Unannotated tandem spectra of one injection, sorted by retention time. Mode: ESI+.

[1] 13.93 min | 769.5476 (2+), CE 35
mass/charge | 133.0857 | 173.4538 | 173.4630 | 177.1119 | 221.1383 | 397.2742 | 491.4947 | 609.5446 | 626.8867 | 876.2610
Int. | 889 | 281 | 1000 | 283 | 241 | 135 | 127 | 115 | 114 | 114

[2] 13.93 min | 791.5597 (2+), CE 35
mass/charge | 133.0858 | 173.4537 | 173.4628 | 177.1121 | 221.1394 | 329.3613 | 341.3414 | 791.5594 | 1224.3612 | 1468.7845
Int. | 943 | 271 | 1000 | 550 | 174 | 136 | 144 | 149 | 151 | 155

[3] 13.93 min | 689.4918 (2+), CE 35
mass/charge | 133.0858 | 173.4598 | 177.1120 | 221.1384 | 313.3106 | 357.3367 | 712.1997 | 872.5370 | 916.5636 | 1052.7605
Int. | 871 | 1000 | 375 | 320 | 97 | 137 | 91 | 95 | 115 | 105

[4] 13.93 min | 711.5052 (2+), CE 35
mass/charge | 133.0858 | 147.3543 | 147.3643 | 147.3744 | 173.4542 | 173.4637 | 177.1121 | 221.1378 | 313.3107 | 711.5077
Int. | 1000 | 296 | 189 | 153 | 247 | 465 | 454 | 260 | 172 | 132

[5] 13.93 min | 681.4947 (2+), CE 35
mass/charge | 133.0857 | 173.4585 | 177.1120 | 199.1254 | 221.1384 | 243.1514 | 341.3418 | 353.2169 | 385.3679 | 664.4589
Int. | 1000 | 703 | 597 | 123 | 123 | 113 | 144 | 103 | 115 | 119

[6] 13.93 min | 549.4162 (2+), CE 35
mass/charge | 133.0857 | 173.4550 | 173.4644 | 177.1119 | 199.1254 | 221.1382 | 353.2174 | 406.2493 | 406.7504 | 591.3587
Int. | 1000 | 286 | 312 | 616 | 165 | 303 | 135 | 181 | 167 | 137

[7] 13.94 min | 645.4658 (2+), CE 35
mass/charge | 117.0908 | 133.0857 | 173.4538 | 173.4629 | 177.1120 | 221.1385 | 309.1908 | 313.3102 | 357.3368 | 828.5153
Int. | 124 | 1000 | 182 | 648 | 622 | 376 | 119 | 218 | 164 | 136

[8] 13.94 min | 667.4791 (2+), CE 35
mass/charge | 133.0857 | 147.3521 | 147.3626 | 173.4547 | 173.4642 | 177.1119 | 221.1384 | 309.1914 | 313.3102 | 659.4670
Int. | 1000 | 174 | 190 | 200 | 238 | 462 | 231 | 151 | 126 | 128

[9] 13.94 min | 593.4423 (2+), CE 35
mass/charge | 117.0909 | 133.0857 | 173.4618 | 177.1120 | 199.1250 | 221.1383 | 341.3427 | 450.2744 | 740.4609 | 784.4861
Int. | 130 | 1000 | 429 | 478 | 173 | 367 | 138 | 118 | 127 | 106

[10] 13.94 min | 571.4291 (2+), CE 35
mass/charge | 117.0908 | 133.0857 | 173.4549 | 173.4648 | 177.1120 | 199.1253 | 221.1382 | 428.2623 | 554.4352 | 904.6919
Int. | 101 | 1000 | 140 | 133 | 512 | 178 | 268 | 138 | 108 | 118

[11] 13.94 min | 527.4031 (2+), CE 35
mass/charge | 133.0858 | 173.4536 | 173.4630 | 177.1121 | 199.1252 | 221.1384 | 384.2360 | 384.7385 | 510.4094 | 547.3327
Int. | 1000 | 130 | 342 | 530 | 174 | 221 | 299 | 163 | 129 | 146

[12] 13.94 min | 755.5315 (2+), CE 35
mass/charge | 133.0858 | 173.4570 | 173.4664 | 177.1120 | 199.1251 | 221.1384 | 313.3111 | 357.3367 | 755.5297 | 1052.7598
Int. | 1000 | 423 | 100 | 338 | 171 | 268 | 146 | 136 | 181 | 84

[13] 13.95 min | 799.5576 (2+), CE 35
mass/charge | 133.0858 | 147.3613 | 173.4613 | 175.0966 | 177.1119 | 221.1384 | 313.3102 | 357.3360 | 799.5555 | 1048.6450
Int. | 1000 | 112 | 378 | 102 | 453 | 265 | 171 | 142 | 338 | 111

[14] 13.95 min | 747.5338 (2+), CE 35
mass/charge | 133.0857 | 173.4624 | 177.1119 | 199.1248 | 221.1384 | 341.3415 | 385.3685 | 739.5213 | 747.5400 | 960.5903
Int. | 1000 | 422 | 538 | 100 | 185 | 121 | 129 | 129 | 145 | 110

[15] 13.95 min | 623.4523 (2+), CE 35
mass/charge | 117.0907 | 133.0857 | 173.4558 | 173.4650 | 177.1121 | 199.1250 | 221.1382 | 313.3103 | 357.3360 | 1008.7358
Int. | 158 | 1000 | 431 | 251 | 561 | 139 | 294 | 173 | 115 | 112

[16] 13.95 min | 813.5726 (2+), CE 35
mass/charge | 173.4541 | 173.4636 | 177.1121 | 199.1253 | 221.1383 | 353.2169 | 805.5580 | 813.5750 | 1049.6432 | 1168.8434
Int. | 432 | 825 | 1000 | 338 | 637 | 219 | 246 | 544 | 243 | 208

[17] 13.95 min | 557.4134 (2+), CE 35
mass/charge | 117.0908 | 133.0858 | 147.3551 | 173.4623 | 177.1120 | 199.1251 | 221.1381 | 313.3097 | 372.2319 | 591.3597
Int. | 102 | 1000 | 138 | 264 | 478 | 111 | 274 | 123 | 107 | 114

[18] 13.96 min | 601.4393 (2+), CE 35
mass/charge | 117.0908 | 133.0857 | 173.4599 | 177.1120 | 199.1250 | 221.1385 | 243.1507 | 313.3104 | 1009.7395 | 1052.7614
Int. | 126 | 924 | 1000 | 440 | 129 | 153 | 115 | 142 | 110 | 105

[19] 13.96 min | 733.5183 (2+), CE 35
mass/charge | 133.0858 | 173.4603 | 175.0964 | 177.1121 | 221.1382 | 283.1758 | 313.3093 | 1053.7720 | 1102.5476 | 1230.3092
Int. | 794 | 1000 | 84 | 375 | 155 | 92 | 104 | 112 | 97 | 88

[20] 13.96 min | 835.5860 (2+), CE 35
mass/charge | 173.4549 | 173.4647 | 177.1120 | 221.1382 | 265.1656 | 283.1743 | 341.3411 | 385.3687 | 827.5706 | 1301.9200
Int. | 554 | 529 | 1000 | 547 | 259 | 189 | 269 | 349 | 231 | 170

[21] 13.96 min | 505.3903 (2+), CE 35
mass/charge | 133.0858 | 173.4603 | 177.1121 | 199.1253 | 221.1386 | 341.3431 | 362.2227 | 362.7247 | 503.3071 | 547.3320
Int. | 1000 | 627 | 613 | 145 | 418 | 133 | 295 | 224 | 153 | 132

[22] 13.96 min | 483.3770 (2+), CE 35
mass/charge | 133.0858 | 147.3560 | 173.4615 | 177.1120 | 221.1385 | 283.1754 | 284.1783 | 340.2099 | 466.3828 | 503.3083
Int. | 1000 | 164 | 308 | 418 | 156 | 275 | 235 | 199 | 282 | 119

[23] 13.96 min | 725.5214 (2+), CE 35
mass/charge | 133.0857 | 173.4539 | 173.4631 | 177.1120 | 199.1251 | 221.1383 | 309.1904 | 341.3415 | 1212.8737 | 1257.9104
Int. | 1000 | 120 | 358 | 445 | 106 | 306 | 102 | 120 | 114 | 97

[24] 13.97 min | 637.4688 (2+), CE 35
mass/charge | 117.0908 | 133.0857 | 173.4570 | 173.4661 | 177.1120 | 199.1251 | 221.1384 | 341.3421 | 1036.7661 | 1037.7717
Int. | 150 | 1000 | 469 | 94 | 393 | 135 | 295 | 149 | 107 | 91

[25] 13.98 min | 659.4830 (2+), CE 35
mass/charge | 117.0909 | 131.0700 | 133.0858 | 173.4547 | 173.4644 | 177.1121 | 199.1252 | 221.1383 | 341.3412 | 784.4930
Int. | 174 | 92 | 1000 | 195 | 231 | 471 | 135 | 233 | 101 | 94

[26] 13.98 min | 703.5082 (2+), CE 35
mass/charge | 133.0857 | 173.4569 | 177.1120 | 199.1252 | 221.1385 | 265.1644 | 309.1900 | 341.3420 | 353.2166 | 385.3683
Int. | 1000 | 343 | 413 | 117 | 268 | 108 | 91 | 102 | 81 | 114

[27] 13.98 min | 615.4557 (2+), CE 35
mass/charge | 117.0908 | 133.0857 | 173.4572 | 177.1121 | 221.1382 | 243.1508 | 265.1643 | 341.3425 | 385.3674 | 606.9410
Int. | 94 | 1000 | 452 | 389 | 114 | 94 | 108 | 119 | 99 | 96

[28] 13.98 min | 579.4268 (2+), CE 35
mass/charge | 117.0910 | 133.0858 | 173.4560 | 173.4655 | 177.1120 | 199.1253 | 221.1384 | 243.1518 | 313.3114 | 679.4124
Int. | 118 | 1000 | 491 | 233 | 561 | 104 | 233 | 96 | 103 | 138

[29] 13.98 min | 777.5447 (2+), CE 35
mass/charge | 133.0857 | 147.3604 | 173.4567 | 177.1121 | 221.1382 | 283.1748 | 313.3097 | 357.3366 | 769.5336 | 1228.8717
Int. | 1000 | 130 | 230 | 477 | 243 | 134 | 185 | 126 | 134 | 115

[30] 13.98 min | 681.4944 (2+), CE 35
mass/charge | 133.0857 | 173.4545 | 173.4640 | 177.1120 | 199.1255 | 221.1382 | 341.3420 | 385.3685 | 664.4557 | 681.4948
Int. | 1000 | 241 | 344 | 492 | 96 | 197 | 102 | 137 | 146 | 92

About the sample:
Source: Homo sapiens
Mass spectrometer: Obitrap ID-X Tribrid
Study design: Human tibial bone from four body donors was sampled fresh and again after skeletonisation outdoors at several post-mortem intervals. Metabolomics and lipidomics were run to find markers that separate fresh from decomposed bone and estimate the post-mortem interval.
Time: 2-10 days (fresh, pre-placement)
Material: tibial bone
Clinical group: deceased body donor
Method: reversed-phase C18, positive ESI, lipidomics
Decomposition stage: Fresh
Title: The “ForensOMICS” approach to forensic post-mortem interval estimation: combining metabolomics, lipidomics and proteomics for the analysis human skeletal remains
